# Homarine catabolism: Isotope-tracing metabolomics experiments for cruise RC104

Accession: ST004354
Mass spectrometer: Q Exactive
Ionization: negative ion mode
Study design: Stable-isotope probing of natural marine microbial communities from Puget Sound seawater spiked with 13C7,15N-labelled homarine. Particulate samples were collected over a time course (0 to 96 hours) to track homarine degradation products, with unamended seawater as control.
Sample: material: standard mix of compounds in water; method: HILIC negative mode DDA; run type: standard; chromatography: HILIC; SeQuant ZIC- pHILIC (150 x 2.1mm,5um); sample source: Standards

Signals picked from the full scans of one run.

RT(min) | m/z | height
13.56 | 95.0602 | 1.2e4
13.56 | 151.0503 | 1.2e4
13.58 | 204.9657 | 2.2e4
13.58 | 306.8996 | 1.6e4
13.58 | 160.0619 | 1.6e4
13.58 | 193.9724 | 1.5e4
13.58 | 151.0615 | 1.3e4
13.58 | 358.8913 | 1.1e4
13.61 | 157.0510 | 5.1e4
13.61 | 214.9331 | 4.5e4
13.62 | 109.0759 | 1.5e4
13.62 | 174.0776 | 1.4e4
13.62 | 216.0884 | 1.4e4
13.62 | 156.0557 | 1.3e4
13.62 | 115.0500 | 1.2e4
13.62 | 137.0458 | 1.1e4
13.65 | 96.9761 | 4.2e4
13.65 | 144.0556 | 2.9e4
13.65 | 113.0344 | 2.5e4
13.65 | 165.0772 | 1.7e4
13.65 | 157.0106 | 1.6e4
13.65 | 164.0820 | 1.6e4
13.65 | 161.0822 | 1.4e4
13.65 | 112.0392 | 1.3e4
13.65 | 162.9591 | 1.2e4
13.67 | 182.9548 | 1.6e4
13.67 | 286.8881 | 1.6e4
13.67 | 104.0242 | 1.5e4
13.69 | 101.0343 | 2.6e4
13.69 | 276.9796 | 2.3e4
13.69 | 61.1152 | 2.0e4
13.69 | 264.9276 | 1.1e4
13.72 | 265.9100 | 2.3e4
13.72 | 274.9090 | 1.9e4
13.72 | 244.9030 | 1.4e4
13.73 | 92.9661 | 1.8e4
13.73 | 178.0614 | 1.5e4
13.73 | 185.0825 | 1.5e4
13.73 | 212.0331 | 1.4e4
13.73 | 270.0655 | 1.3e4
13.76 | 61.0004 | 6.3e4
13.76 | 212.0173 | 3.7e4
13.76 | 254.9127 | 1.8e4
13.76 | 221.1540 | 1.6e4
13.76 | 61.9920 | 1.2e4
13.77 | 155.9993 | 3.2e4
13.77 | 240.9458 | 1.5e4
13.77 | 201.0773 | 1.5e4
13.77 | 200.0934 | 1.2e4
13.77 | 61.0048 | 1.1e4
13.79 | 214.9332 | 5.3e4
13.79 | 587.0169 | 2.4e4
13.79 | 114.0183 | 2.2e4
13.79 | 273.9249 | 2.0e4
13.79 | 61.0256 | 1.8e4
13.79 | 322.9182 | 1.8e4
13.79 | 200.9530 | 1.5e4
13.79 | 602.9945 | 1.3e4
13.81 | 61.0168 | 5.8e4
13.81 | 174.0664 | 1.6e4
13.81 | 212.1104 | 1.2e4
13.81 | 146.0542 | 1.2e4
13.81 | 296.8851 | 1.1e4
13.86 | 90.0084 | 3.8e4
13.86 | 93.0081 | 3.4e4
13.86 | 211.0665 | 1.8e4
13.86 | 271.9006 | 1.5e4
13.86 | 184.0621 | 1.5e4
13.86 | 587.0295 | 1.2e4
13.86 | 78.9176 | 1.2e4
13.86 | 288.9578 | 1.1e4
13.88 | 150.9584 | 4.5e4
13.88 | 192.9718 | 4.4e4
13.88 | 190.9179 | 4.3e4
13.88 | 141.9653 | 2.6e4
13.88 | 262.9012 | 2.0e4
13.90 | 222.9294 | 5.8e4
13.90 | 314.8809 | 2.7e4
13.90 | 356.8938 | 2.1e4
13.90 | 304.8862 | 2.0e4
13.90 | 246.9295 | 1.7e4
13.90 | 61.0099 | 1.4e4
13.90 | 261.9131 | 1.3e4
13.90 | 315.8830 | 1.1e4
13.92 | 241.9229 | 1.8e4
13.92 | 275.4093 | 1.7e4
13.92 | 241.8948 | 1.7e4
13.92 | 295.8871 | 1.6e4
13.92 | 92.9743 | 1.2e4
13.92 | 256.9107 | 1.2e4
13.94 | 188.9536 | 6.1e4
13.94 | 245.9135 | 2.4e4
13.94 | 220.9160 | 2.1e4
13.94 | 290.9222 | 1.4e4
13.94 | 88.0027 | 1.3e4
13.94 | 346.8770 | 1.1e4
13.94 | 181.9581 | 1.1e4
13.96 | 212.1307 | 3.9e4
13.96 | 306.8996 | 1.3e4
13.99 | 130.0399 | 6.9e4
